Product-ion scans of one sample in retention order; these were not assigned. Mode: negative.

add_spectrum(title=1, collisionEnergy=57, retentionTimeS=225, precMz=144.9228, peaks={51.1694: 32, 54.4033: 28, 110.0435: 31, 115.9197: 100})

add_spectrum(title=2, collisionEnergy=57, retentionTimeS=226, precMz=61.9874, peaks={58.7117: 1, 60.2795: 1, 61.9874: 100})

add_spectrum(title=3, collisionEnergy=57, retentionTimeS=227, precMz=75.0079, peaks={73.5669: 16, 75.0081: 100})

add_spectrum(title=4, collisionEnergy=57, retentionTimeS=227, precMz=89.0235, peaks={89.0234: 100})

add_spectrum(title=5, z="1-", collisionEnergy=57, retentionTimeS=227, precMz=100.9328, peaks={55.3394: 88, 65.2453: 88, 66.6513: 87, 79.8500: 90, 93.5991: 100})

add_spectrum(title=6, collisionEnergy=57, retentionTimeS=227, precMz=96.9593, peaks={78.9582: 100, 79.9562: 10, 96.9592: 43})

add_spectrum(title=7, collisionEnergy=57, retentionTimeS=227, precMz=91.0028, peaks={55.1864: 95, 65.2396: 100, 66.3455: 84, 80.2856: 95})

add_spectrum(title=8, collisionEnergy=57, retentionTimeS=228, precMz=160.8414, peaks={53.9359: 12, 76.1094: 12, 116.9278: 61, 160.8414: 100})

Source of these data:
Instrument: Thermo Q Exactive HF hybrid Orbitrap
Preparation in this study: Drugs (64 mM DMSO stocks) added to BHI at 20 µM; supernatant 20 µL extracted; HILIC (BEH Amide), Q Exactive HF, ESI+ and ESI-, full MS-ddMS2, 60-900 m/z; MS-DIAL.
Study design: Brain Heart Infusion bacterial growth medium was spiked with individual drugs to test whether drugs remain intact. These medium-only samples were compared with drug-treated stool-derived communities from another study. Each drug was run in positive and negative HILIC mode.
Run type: medium control
Medium: Brain Heart Infusion
Material: bacterial growth medium
Sample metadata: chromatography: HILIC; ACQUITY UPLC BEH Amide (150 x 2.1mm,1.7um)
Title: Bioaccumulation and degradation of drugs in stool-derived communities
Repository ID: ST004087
